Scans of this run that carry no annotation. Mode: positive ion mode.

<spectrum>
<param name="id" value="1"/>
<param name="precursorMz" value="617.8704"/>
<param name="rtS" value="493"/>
<msms>
  <p mass="121.066" rel="5"/>
  <p mass="133.081" rel="7"/>
  <p mass="135.083" rel="4"/>
  <p mass="144.075" rel="7"/>
  <p mass="166.089" rel="7"/>
  <p mass="177.108" rel="6"/>
  <p mass="200.105" rel="4"/>
  <p mass="247.200" rel="5"/>
  <p mass="407.201" rel="6"/>
  <p mass="451.233" rel="6"/>
  <p mass="495.256" rel="5"/>
  <p mass="574.803" rel="5"/>
  <p mass="614.860" rel="4"/>
  <p mass="617.868" rel="100"/>
</msms>
</spectrum>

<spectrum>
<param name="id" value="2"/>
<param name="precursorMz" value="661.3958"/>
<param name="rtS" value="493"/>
<msms>
  <p mass="133.085" rel="9"/>
  <p mass="144.077" rel="5"/>
  <p mass="163.110" rel="4"/>
  <p mass="165.093" rel="3"/>
  <p mass="166.086" rel="3"/>
  <p mass="177.112" rel="6"/>
  <p mass="227.200" rel="4"/>
  <p mass="247.204" rel="4"/>
  <p mass="291.227" rel="6"/>
  <p mass="407.204" rel="3"/>
  <p mass="561.408" rel="4"/>
  <p mass="658.385" rel="5"/>
  <p mass="658.880" rel="4"/>
  <p mass="661.395" rel="100"/>
</msms>
</spectrum>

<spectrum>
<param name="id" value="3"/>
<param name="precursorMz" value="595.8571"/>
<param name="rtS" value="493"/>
<msms>
  <p mass="133.085" rel="6"/>
  <p mass="147.078" rel="6"/>
  <p mass="166.088" rel="4"/>
  <p mass="177.111" rel="9"/>
  <p mass="247.208" rel="9"/>
  <p mass="291.233" rel="4"/>
  <p mass="375.198" rel="4"/>
  <p mass="407.201" rel="8"/>
  <p mass="451.227" rel="10"/>
  <p mass="517.371" rel="30"/>
  <p mass="518.370" rel="12"/>
  <p mass="592.849" rel="6"/>
  <p mass="593.352" rel="4"/>
  <p mass="595.856" rel="100"/>
</msms>
</spectrum>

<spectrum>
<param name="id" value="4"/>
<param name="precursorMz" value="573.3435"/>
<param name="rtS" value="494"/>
<msms>
  <p mass="121.065" rel="4"/>
  <p mass="133.084" rel="7"/>
  <p mass="166.087" rel="4"/>
  <p mass="177.111" rel="8"/>
  <p mass="209.117" rel="3"/>
  <p mass="247.204" rel="5"/>
  <p mass="291.231" rel="4"/>
  <p mass="407.205" rel="7"/>
  <p mass="451.232" rel="4"/>
  <p mass="495.254" rel="3"/>
  <p mass="570.337" rel="6"/>
  <p mass="570.832" rel="4"/>
  <p mass="571.349" rel="3"/>
  <p mass="573.343" rel="100"/>
</msms>
</spectrum>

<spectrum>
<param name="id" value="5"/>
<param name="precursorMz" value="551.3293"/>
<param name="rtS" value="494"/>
<msms>
  <p mass="121.062" rel="3"/>
  <p mass="133.086" rel="6"/>
  <p mass="144.075" rel="7"/>
  <p mass="149.092" rel="4"/>
  <p mass="163.109" rel="3"/>
  <p mass="247.206" rel="4"/>
  <p mass="291.231" rel="4"/>
  <p mass="407.206" rel="5"/>
  <p mass="451.223" rel="6"/>
  <p mass="473.342" rel="3"/>
  <p mass="495.261" rel="5"/>
  <p mass="548.323" rel="4"/>
  <p mass="548.381" rel="6"/>
  <p mass="551.329" rel="100"/>
</msms>
</spectrum>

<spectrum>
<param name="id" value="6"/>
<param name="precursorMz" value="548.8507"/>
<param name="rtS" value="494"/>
<msms>
  <p mass="121.062" rel="31"/>
  <p mass="133.084" rel="73"/>
  <p mass="144.077" rel="67"/>
  <p mass="149.094" rel="53"/>
  <p mass="165.091" rel="54"/>
  <p mass="166.090" rel="30"/>
  <p mass="177.110" rel="100"/>
  <p mass="221.140" rel="40"/>
  <p mass="247.205" rel="40"/>
  <p mass="363.176" rel="57"/>
  <p mass="407.206" rel="60"/>
  <p mass="451.229" rel="55"/>
  <p mass="495.257" rel="35"/>
  <p mass="539.275" rel="29"/>
</msms>
</spectrum>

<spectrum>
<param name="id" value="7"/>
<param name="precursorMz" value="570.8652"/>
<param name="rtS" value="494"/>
<msms>
  <p mass="121.064" rel="47"/>
  <p mass="133.085" rel="72"/>
  <p mass="144.076" rel="85"/>
  <p mass="149.096" rel="68"/>
  <p mass="163.111" rel="49"/>
  <p mass="177.112" rel="75"/>
  <p mass="183.058" rel="48"/>
  <p mass="233.066" rel="47"/>
  <p mass="247.201" rel="71"/>
  <p mass="281.250" rel="50"/>
  <p mass="451.233" rel="100"/>
  <p mass="452.225" rel="70"/>
  <p mass="495.253" rel="45"/>
  <p mass="569.330" rel="46"/>
</msms>
</spectrum>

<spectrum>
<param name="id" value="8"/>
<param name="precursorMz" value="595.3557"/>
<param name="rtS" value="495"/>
<msms>
  <p mass="121.063" rel="4"/>
  <p mass="133.086" rel="5"/>
  <p mass="144.076" rel="5"/>
  <p mass="165.088" rel="4"/>
  <p mass="188.103" rel="4"/>
  <p mass="243.119" rel="4"/>
  <p mass="363.178" rel="4"/>
  <p mass="408.214" rel="5"/>
  <p mass="495.258" rel="6"/>
  <p mass="517.369" rel="12"/>
  <p mass="592.849" rel="5"/>
  <p mass="593.057" rel="4"/>
  <p mass="593.367" rel="8"/>
  <p mass="595.356" rel="100"/>
</msms>
</spectrum>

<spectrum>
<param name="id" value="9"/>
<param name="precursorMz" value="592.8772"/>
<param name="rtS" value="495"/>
<msms>
  <p mass="121.064" rel="56"/>
  <p mass="133.085" rel="100"/>
  <p mass="144.075" rel="41"/>
  <p mass="163.111" rel="33"/>
  <p mass="165.090" rel="65"/>
  <p mass="177.112" rel="89"/>
  <p mass="247.207" rel="74"/>
  <p mass="291.231" rel="51"/>
  <p mass="407.197" rel="59"/>
  <p mass="496.268" rel="38"/>
  <p mass="551.331" rel="33"/>
</msms>
</spectrum>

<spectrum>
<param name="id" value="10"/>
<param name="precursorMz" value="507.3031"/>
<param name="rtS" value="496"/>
<msms>
  <p mass="121.064" rel="11"/>
  <p mass="133.088" rel="5"/>
  <p mass="177.107" rel="5"/>
  <p mass="243.115" rel="4"/>
  <p mass="247.207" rel="8"/>
  <p mass="297.002" rel="5"/>
  <p mass="407.206" rel="7"/>
  <p mass="444.231" rel="5"/>
  <p mass="451.229" rel="12"/>
  <p mass="495.254" rel="6"/>
  <p mass="504.292" rel="5"/>
  <p mass="504.797" rel="9"/>
  <p mass="505.306" rel="6"/>
  <p mass="507.302" rel="100"/>
</msms>
</spectrum>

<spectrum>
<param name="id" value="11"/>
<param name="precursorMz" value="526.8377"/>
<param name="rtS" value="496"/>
<msms>
  <p mass="121.060" rel="52"/>
  <p mass="133.085" rel="100"/>
  <p mass="147.081" rel="47"/>
  <p mass="177.113" rel="47"/>
  <p mass="199.094" rel="55"/>
  <p mass="221.141" rel="41"/>
  <p mass="247.205" rel="77"/>
  <p mass="248.211" rel="45"/>
  <p mass="271.158" rel="40"/>
  <p mass="365.153" rel="41"/>
  <p mass="407.205" rel="48"/>
  <p mass="451.225" rel="98"/>
</msms>
</spectrum>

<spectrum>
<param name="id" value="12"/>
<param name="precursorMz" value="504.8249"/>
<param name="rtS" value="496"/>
<msms>
  <p mass="121.063" rel="100"/>
  <p mass="133.084" rel="43"/>
  <p mass="144.073" rel="48"/>
  <p mass="165.093" rel="34"/>
  <p mass="247.205" rel="81"/>
  <p mass="248.209" rel="36"/>
  <p mass="287.151" rel="36"/>
  <p mass="291.233" rel="39"/>
  <p mass="401.130" rel="32"/>
  <p mass="408.207" rel="33"/>
  <p mass="419.233" rel="34"/>
  <p mass="451.230" rel="73"/>
  <p mass="452.228" rel="29"/>
  <p mass="495.249" rel="74"/>
</msms>
</spectrum>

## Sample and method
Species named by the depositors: Homo sapiens
Acquired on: maXis
Preparation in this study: Dust extracts analysed by reversed-phase LC on a Bruker maXis QTOF, positive mode data-dependent MS/MS, m/z 50-2000, 16 min gradient.
Run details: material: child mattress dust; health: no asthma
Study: Mattress Dust
Keywords: asthma
